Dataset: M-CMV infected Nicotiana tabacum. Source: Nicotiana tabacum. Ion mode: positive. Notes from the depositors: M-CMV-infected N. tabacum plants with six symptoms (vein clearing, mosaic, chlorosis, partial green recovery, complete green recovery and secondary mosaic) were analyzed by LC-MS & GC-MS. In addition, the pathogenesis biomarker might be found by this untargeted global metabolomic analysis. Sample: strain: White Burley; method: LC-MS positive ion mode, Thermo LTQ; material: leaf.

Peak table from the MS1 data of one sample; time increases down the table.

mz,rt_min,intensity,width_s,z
550.2,4.26,4.7e4,2,1
837.1,4.26,4.2e4,5,-
238.2,4.26,3.7e4,2,-
859.4,4.26,2.3e4,3,-
367.4,4.26,2.3e4,4,-
839.0,4.26,1.5e4,3,-
854.4,4.26,1.3e4,3,-
549.2,4.27,7.6e4,2,-
554.4,4.27,2.9e4,2,-
555.4,4.27,2.7e4,2,-
484.3,4.27,1.4e4,3,-
406.3,4.27,4.0e4,2,-
362.2,4.27,3.0e4,7,-
832.9,4.27,1.6e4,4,-
863.2,4.27,1.6e4,2,-
433.5,4.28,5.7e4,2,1
346.3,4.28,2.0e4,3,-
251.3,4.28,1.6e4,3,-
821.6,4.28,1.3e4,2,-
268.1,4.29,5.6e4,2,-
316.1,4.29,4.6e4,2,-
807.4,4.29,4.1e4,3,1
299.3,4.29,3.4e4,2,-
314.4,4.29,2.6e4,3,-
269.2,4.29,2.0e4,3,-
408.4,4.29,1.9e4,2,-
317.2,4.29,1.8e4,2,-
977.7,4.29,1.6e4,2,-
471.3,4.29,1.4e4,5,-
315.1,4.29,6.4e4,2,-
298.3,4.29,6.0e4,2,-
824.1,4.29,4.6e4,2,-
829.5,4.29,3.6e4,4,1
223.2,4.29,3.0e4,3,-
386.1,4.29,2.6e4,3,-
744.2,4.29,1.7e4,9,-
445.4,4.29,1.4e4,7,-
410.4,4.29,1.3e4,3,-
178.1,4.31,2.7e4,2,-
294.4,4.31,1.6e4,5,-
